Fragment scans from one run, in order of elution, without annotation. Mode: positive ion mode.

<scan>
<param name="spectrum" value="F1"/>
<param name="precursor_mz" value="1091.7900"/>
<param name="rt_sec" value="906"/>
<mass>710.4528 551.4717 723.7526 761.5112</mass>
<h>100 73 58 55</h>
</scan>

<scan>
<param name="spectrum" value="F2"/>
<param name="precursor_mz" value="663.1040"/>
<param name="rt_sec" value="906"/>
<mass>551.3237 663.0967 608.4012 607.3885 231.0768 549.7966 308.2557 644.2389 605.4262 136.0677</mass>
<h>100 78 47 44 28 28 26 23 21 20</h>
</scan>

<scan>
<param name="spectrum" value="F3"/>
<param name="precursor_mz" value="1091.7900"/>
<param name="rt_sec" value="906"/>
<mass>1091.7817 789.5453 930.9742 988.2290 682.3157 731.1522 408.7860 732.0820 769.5744 171.1022</mass>
<h>100 32 27 27 22 22 21 19 19 17</h>
</scan>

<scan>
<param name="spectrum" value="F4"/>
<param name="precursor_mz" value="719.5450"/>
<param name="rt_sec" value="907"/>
<mass>719.5428 248.8239 463.3015 213.1160 441.3151 519.7366 357.0367 549.0461 634.9765 301.0685</mass>
<h>100 13 11 7 7 6 5 5 5 5</h>
</scan>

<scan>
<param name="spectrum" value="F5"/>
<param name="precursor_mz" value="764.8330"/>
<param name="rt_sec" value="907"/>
<mass>764.8313 381.8354 760.2859 671.8354 488.7571 494.1258 329.1964 358.0676 702.2119 123.9456</mass>
<h>100 58 55 40 33 29 24 24 24 22</h>
</scan>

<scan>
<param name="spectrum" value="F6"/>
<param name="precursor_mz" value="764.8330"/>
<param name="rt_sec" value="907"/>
<mass>764.8409 719.6522 710.4948 593.3974 357.0695 468.3781 297.0865 252.1928 487.2526 268.9882</mass>
<h>100 21 20 18 17 16 15 13 13 12</h>
</scan>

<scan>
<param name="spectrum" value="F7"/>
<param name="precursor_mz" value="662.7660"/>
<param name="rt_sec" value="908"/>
<mass>535.0245 607.4048 495.5797 320.8766 361.2687 621.4282 284.2658 377.2046 551.3380 620.5889</mass>
<h>100 81 66 59 46 46 44 44 44 44</h>
</scan>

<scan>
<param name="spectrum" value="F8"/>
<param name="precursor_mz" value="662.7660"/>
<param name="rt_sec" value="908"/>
<mass>662.7747 280.2785 492.4227 493.1053 551.3116 580.9822 371.1682 578.3803 117.0971 122.9227</mass>
<h>100 25 11 8 8 7 7 7 6 6</h>
</scan>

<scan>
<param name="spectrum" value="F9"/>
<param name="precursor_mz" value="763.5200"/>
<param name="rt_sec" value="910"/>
<mass>690.4666 186.1212 117.9647 118.0957 555.3753 244.1603 398.2287 628.3990 259.0628 380.9905</mass>
<h>100 31 28 22 20 18 18 17 15 14</h>
</scan>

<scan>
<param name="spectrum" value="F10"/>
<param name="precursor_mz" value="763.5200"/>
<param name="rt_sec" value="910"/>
<mass>611.0807 723.6196 463.2374 704.1034 713.7440 248.8241 391.1227 527.1695 678.5988 756.4093</mass>
<h>100 58 55 55 45 40 40 40 40 40</h>
</scan>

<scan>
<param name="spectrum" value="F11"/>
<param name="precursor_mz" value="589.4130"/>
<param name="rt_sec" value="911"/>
<mass>391.8614 173.0853 325.1859 215.1869 151.0345 357.9850</mass>
<h>100 73 44 42 37 31</h>
</scan>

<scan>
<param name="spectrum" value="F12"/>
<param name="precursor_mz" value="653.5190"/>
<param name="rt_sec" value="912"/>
<mass>636.5886 608.3883 298.2696 280.2680 485.0759 600.5611 262.2513 252.2714 341.3412 85.0638</mass>
<h>100 45 33 21 19 19 18 17 17 16</h>
</scan>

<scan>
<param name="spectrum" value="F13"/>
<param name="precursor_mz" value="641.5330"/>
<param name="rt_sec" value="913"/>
<mass>641.5297 207.0757 139.9215 447.2935 271.1378 558.2566 164.1118 231.1168</mass>
<h>100 8 8 7 6 6 6 5</h>
</scan>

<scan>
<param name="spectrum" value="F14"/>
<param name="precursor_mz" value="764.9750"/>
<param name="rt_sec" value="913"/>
<mass>653.1730 611.3853 719.5964 427.2932 747.4740 513.9383 220.0974 645.4512</mass>
<h>100 73 67 44 42 37 35 35</h>
</scan>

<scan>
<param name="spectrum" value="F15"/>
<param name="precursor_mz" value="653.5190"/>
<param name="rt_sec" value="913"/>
<mass>636.5880 394.3058 608.3331 157.1262 74.0989 514.7766 464.8943 245.2156 276.9185 371.0413</mass>
<h>100 62 59 49 41 36 35 33 32 32</h>
</scan>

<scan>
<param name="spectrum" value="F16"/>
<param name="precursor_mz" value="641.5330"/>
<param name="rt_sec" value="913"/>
<mass>641.5416 369.1319 476.2826 560.9757 117.0523 339.2084 504.3135 228.1219 473.2066 294.3033</mass>
<h>100 14 10 10 9 8 8 8 7 7</h>
</scan>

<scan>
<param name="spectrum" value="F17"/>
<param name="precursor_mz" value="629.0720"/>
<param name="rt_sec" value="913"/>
<mass>493.1939 197.1872 473.2174 60.0533 447.2738 554.3368 239.0162 387.2296 87.0450 206.1270</mass>
<h>100 97 83 80 73 70 63 63 60 60</h>
</scan>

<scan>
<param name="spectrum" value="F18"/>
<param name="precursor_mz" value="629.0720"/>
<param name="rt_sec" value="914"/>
<mass>629.0808 107.9674 151.0908 614.5037 583.3887 375.0145</mass>
<h>100 7 6 5 5 5</h>
</scan>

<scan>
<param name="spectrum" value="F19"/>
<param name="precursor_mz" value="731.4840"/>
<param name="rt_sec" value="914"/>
<mass>731.4826 411.3149 633.4308 725.5183 603.4830 690.9374 377.3796 527.4647 601.4513 259.2439</mass>
<h>100 16 11 11 10 9 9 9 9 8</h>
</scan>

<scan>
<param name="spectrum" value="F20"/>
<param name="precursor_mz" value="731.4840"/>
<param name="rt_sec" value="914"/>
<mass>731.4878 694.6761 691.9550 475.3251 389.2512 396.9883 624.5307 664.5732 405.2525 715.5104</mass>
<h>100 9 8 6 5 5 5 5 5 5</h>
</scan>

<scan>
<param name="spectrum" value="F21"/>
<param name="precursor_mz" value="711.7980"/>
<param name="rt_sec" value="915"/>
<mass>349.2064 544.2994 111.1137 81.0259 281.0938 358.2922 670.5137 504.8124 699.4697</mass>
<h>100 75 52 50 50 47 47 45 45</h>
</scan>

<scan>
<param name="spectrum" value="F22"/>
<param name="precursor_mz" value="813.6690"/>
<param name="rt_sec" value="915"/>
<mass>793.5060 244.1605 706.8333 674.4152 191.1334 813.6580 602.3914 609.8743 564.5234 768.4515</mass>
<h>100 95 90 56 54 54 51 51 49 49</h>
</scan>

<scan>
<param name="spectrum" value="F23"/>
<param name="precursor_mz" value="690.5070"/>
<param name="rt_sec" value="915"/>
<mass>573.4912 505.3020 526.3529 662.6001 325.0871 632.9188 674.6705 107.9739 476.2232 463.5034</mass>
<h>100 61 54 43 41 41 38 36 29 26</h>
</scan>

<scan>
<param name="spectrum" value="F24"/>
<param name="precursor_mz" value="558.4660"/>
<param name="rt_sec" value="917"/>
<mass>351.2053 251.2204 331.1483 432.9978</mass>
<h>100 91 86 82</h>
</scan>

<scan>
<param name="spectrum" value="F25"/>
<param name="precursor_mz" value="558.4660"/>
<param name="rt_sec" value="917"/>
<mass>457.2587 348.1304 465.0645 385.9466 439.2645 260.9357 459.1734 469.1440</mass>
<h>100 71 71 68 68 64 64 64</h>
</scan>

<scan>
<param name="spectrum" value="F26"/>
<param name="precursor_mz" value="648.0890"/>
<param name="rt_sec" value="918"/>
<mass>357.0149 415.7773 350.2209 245.1537 526.8684 591.8811 566.9990 496.8204 351.7426</mass>
<h>100 97 84 81 77 77 74 71 68</h>
</scan>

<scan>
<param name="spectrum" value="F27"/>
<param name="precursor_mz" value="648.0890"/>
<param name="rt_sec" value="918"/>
<mass>416.3584 383.2744 521.1984 343.2244 262.2538 416.0654 438.1249 603.3672</mass>
<h>100 87 74 68 66 63 60 55</h>
</scan>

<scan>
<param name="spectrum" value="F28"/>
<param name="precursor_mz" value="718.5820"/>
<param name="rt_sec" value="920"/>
<mass>718.5926 634.0369 682.5753 466.3081 301.0715 123.1254 131.0742 597.4106 243.9411 573.4920</mass>
<h>100 2 2 2 1 1 1 1 1 1</h>
</scan>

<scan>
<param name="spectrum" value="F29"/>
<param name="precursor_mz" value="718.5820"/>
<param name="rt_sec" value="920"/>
<mass>301.0755 678.5896 433.2392 85.1004 311.2910 303.1880 467.7977 633.4398 655.3845 186.1279</mass>
<h>100 82 61 58 58 55 55 55 50 47</h>
</scan>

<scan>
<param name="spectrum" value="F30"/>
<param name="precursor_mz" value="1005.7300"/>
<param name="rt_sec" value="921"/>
<mass>1005.7358 713.3871 421.2368 968.7543 923.5817 562.3500 850.2106 175.0940 812.0112</mass>
<h>100 7 6 5 5 4 4 4 4</h>
</scan>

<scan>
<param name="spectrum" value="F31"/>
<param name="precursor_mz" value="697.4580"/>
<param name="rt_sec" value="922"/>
<mass>697.4668 651.3707 469.0784 680.6178 59.0475 662.6195 353.1743 616.7401 678.9749 217.0630</mass>
<h>100 16 9 8 8 7 5 5 5 5</h>
</scan>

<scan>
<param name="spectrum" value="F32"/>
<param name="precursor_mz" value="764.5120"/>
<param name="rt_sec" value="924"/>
<mass>764.5094 662.9636 431.7748 271.2637 387.2149 429.1753 746.4517 689.5771 442.1389 748.7050</mass>
<h>100 35 30 25 24 23 23 20 19 19</h>
</scan>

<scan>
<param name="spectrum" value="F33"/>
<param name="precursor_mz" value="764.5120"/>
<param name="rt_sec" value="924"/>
<mass>764.5097 669.3702 179.1161 739.1113 468.3136 755.2253 243.7750 284.2683 336.8636 468.8111</mass>
<h>100 43 35 32 29 26 22 21 21 21</h>
</scan>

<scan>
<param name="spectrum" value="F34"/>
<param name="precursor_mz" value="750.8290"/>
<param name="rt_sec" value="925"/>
<mass>750.8337 283.2671 711.2976 117.0933 569.2538 719.9719 731.4849 245.0139 175.1327 313.9080</mass>
<h>100 18 13 8 8 6 6 5 5 5</h>
</scan>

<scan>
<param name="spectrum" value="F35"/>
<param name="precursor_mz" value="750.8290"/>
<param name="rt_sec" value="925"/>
<mass>272.1586 663.4771 365.3345 505.3865 722.4606 746.1865 746.7294 161.1279 227.2016 653.2232</mass>
<h>100 86 55 55 50 50 48 45 45 45</h>
</scan>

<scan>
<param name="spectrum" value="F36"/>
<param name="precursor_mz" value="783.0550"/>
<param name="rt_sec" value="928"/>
<mass>731.1528 233.2737 642.6221 231.2081 735.5331 227.2383 506.2913 288.9473 687.7802 194.0984</mass>
<h>100 68 44 30 30 26 22 21 21 20</h>
</scan>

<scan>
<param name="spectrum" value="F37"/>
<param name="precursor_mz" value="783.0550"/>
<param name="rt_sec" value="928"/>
<mass>783.0615 185.1389 350.2296 531.3408 553.8417 658.9692 702.9649 231.0677 281.1893 380.9813</mass>
<h>100 68 62 45 45 42 42 37 35 35</h>
</scan>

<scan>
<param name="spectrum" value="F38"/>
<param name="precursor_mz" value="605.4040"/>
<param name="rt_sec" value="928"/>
<mass>142.1654 375.1539 387.2244 513.3206 495.2628 101.0703 123.9400 239.1444 333.1281 593.9778</mass>
<h>100 96 96 88 81 77 77 77 73 73</h>
</scan>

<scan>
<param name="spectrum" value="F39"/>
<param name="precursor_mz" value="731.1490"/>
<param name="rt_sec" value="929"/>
<mass>205.0299 373.8658 563.2226 476.8996 689.9319 403.2314 547.3285 702.9073 515.4703 542.3021</mass>
<h>100 85 70 67 67 61 61 61 58 58</h>
</scan>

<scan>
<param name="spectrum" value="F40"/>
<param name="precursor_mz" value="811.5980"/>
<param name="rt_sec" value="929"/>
<mass>193.2022 519.3668 773.6031 166.0942 754.5113 315.9690 678.9598 784.8527 795.0170 609.3555</mass>
<h>100 73 73 68 66 61 59 59 54 49</h>
</scan>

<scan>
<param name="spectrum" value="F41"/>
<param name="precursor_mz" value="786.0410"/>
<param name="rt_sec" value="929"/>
<mass>786.0510 463.8817 603.5743 702.9988 124.0883 623.5458 169.1951 331.0862 482.0550 608.4034</mass>
<h>100 12 9 9 8 8 8 6 6 6</h>
</scan>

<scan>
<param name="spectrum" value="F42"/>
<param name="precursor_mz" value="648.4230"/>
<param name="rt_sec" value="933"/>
<mass>607.3984 495.2628 608.4057 551.3376 552.3427 496.2680 551.3062 495.2883 603.3235 312.0345</mass>
<h>100 64 54 50 33 33 26 22 16 15</h>
</scan>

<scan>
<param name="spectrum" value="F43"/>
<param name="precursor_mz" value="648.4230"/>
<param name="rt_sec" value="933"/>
<mass>607.3882 551.3201 495.2698 608.3937 551.3433 552.3459 607.4322 522.2820 496.2691 544.1331</mass>
<h>100 65 49 40 23 22 21 19 9 8</h>
</scan>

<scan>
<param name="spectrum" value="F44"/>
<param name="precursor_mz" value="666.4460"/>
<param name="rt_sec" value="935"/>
<mass>610.3956 666.4548 498.2882 609.4018 554.3290 244.1658 497.2687 553.3367 583.8887 609.3813</mass>
<h>100 89 75 62 56 55 47 39 35 35</h>
</scan>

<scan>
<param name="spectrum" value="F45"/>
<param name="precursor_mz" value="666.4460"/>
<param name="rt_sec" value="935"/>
<mass>610.4114 610.3867 612.9327 497.2672 554.3364 228.8282 380.2644 553.3480 501.2322 389.2570</mass>
<h>100 34 34 32 28 22 20 19 19 16</h>
</scan>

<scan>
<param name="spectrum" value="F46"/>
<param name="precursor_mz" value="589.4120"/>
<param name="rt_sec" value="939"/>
<mass>571.5599 308.2181 174.0264 549.1841 133.0873 250.9035 277.9084 552.5233</mass>
<h>100 97 85 67 64 61 55 55</h>
</scan>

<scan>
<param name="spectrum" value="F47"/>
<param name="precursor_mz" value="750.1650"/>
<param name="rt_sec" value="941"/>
<mass>750.1586 680.8295 285.9349 688.4313 79.0636 581.0488 579.9301 388.2406 607.3947 708.4484</mass>
<h>100 21 18 16 14 14 12 11 11 11</h>
</scan>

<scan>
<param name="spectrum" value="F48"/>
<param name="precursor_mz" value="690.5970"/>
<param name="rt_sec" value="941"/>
<mass>690.6059 667.4590 383.0833 656.9193 606.4862 107.9742 586.9619 335.1393 369.8618 463.1102</mass>
<h>100 19 11 10 10 9 8 7 7 7</h>
</scan>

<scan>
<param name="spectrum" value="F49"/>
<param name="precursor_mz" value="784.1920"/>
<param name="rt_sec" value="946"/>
<mass>784.1820 115.0811 701.4255 419.2818 607.9060 700.5034 603.4163 779.0385 429.0119 593.9404</mass>
<h>100 56 28 24 24 23 21 21 20 20</h>
</scan>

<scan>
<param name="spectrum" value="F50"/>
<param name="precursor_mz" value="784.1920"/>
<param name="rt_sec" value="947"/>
<mass>784.1981 770.7406 227.0774 527.2670 756.2369 551.3864 315.1791 612.9110 621.4409 742.6436</mass>
<h>100 24 8 5 5 5 4 4 4 3</h>
</scan>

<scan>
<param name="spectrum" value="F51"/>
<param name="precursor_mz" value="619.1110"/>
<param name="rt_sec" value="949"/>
<mass>619.1118 557.6932 582.3804 307.2294 80.9502 433.1950 303.1854 279.0954 286.8808 451.9572</mass>
<h>100 97 84 82 79 63 61 55 55 55</h>
</scan>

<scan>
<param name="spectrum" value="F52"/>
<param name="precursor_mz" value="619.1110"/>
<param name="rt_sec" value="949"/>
<mass>451.3175 338.1383 239.1580 243.1043 272.0717 537.3374 316.9967 401.3290 255.2234 283.2587</mass>
<h>100 59 48 41 36 36 33 33 32 32</h>
</scan>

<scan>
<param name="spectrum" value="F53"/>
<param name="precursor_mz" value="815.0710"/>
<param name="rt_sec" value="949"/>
<mass>815.0796 621.4308 277.1117 723.5141 373.9987 688.7474 183.0970 524.1343 723.4878 281.0507</mass>
<h>100 17 13 13 11 9 9 8 8 7</h>
</scan>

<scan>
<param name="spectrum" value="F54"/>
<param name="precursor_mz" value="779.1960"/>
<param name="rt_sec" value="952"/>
<mass>721.5187 399.3987 698.9366 347.9199 693.9458 706.5449 758.5043 577.4965 229.1326 317.1808</mass>
<h>100 60 58 55 52 52 52 45 37 33</h>
</scan>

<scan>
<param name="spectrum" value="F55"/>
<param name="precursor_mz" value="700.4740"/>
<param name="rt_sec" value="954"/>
<mass>489.8199 264.2754 682.6191 280.1614 364.3602 467.2911 265.2791 285.2607 687.3373 484.5509</mass>
<h>100 88 88 73 67 67 61 61 61 58</h>
</scan>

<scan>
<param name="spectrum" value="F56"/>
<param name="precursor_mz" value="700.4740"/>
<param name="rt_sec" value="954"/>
<mass>264.2766 627.4053 682.6227 177.1076 283.2820 545.3069 238.0848 446.9866 544.9034 618.9662</mass>
<h>100 23 23 22 21 18 15 15 15 14</h>
</scan>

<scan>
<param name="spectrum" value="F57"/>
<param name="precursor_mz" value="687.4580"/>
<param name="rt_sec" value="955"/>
<mass>687.4628 514.9426 664.2521 476.9289 299.1343 667.4164 507.3266 659.7477 101.0659 460.2749</mass>
<h>100 6 5 4 4 4 4 4 3 3</h>
</scan>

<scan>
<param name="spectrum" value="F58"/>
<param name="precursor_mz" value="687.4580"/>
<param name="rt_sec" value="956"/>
<mass>687.4655 267.1828 406.0163 189.0575 261.1152 419.9617 199.0806 479.0474 371.2322 203.0630</mass>
<h>100 7 6 5 5 5 5 5 4 4</h>
</scan>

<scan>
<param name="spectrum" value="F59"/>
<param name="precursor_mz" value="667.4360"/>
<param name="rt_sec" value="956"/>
<mass>553.2253 175.0439 439.9464 263.0938 441.0435 458.1003 335.2999 491.3462 640.9858 583.2557</mass>
<h>100 66 55 53 52 39 34 32 32 31</h>
</scan>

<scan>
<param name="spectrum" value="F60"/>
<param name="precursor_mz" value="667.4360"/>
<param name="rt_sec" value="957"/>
<mass>398.2866 215.9502 350.2105 438.2870 147.0061 487.2172 582.9047 283.2757 269.0648 611.6545</mass>
<h>100 88 85 63 59 59 59 54 49 49</h>
</scan>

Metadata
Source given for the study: cover crops
Preparation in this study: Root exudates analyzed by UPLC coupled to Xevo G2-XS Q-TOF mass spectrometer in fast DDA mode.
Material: root exudate
Data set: CoverCrop RootExudates LCMS/MS DDA
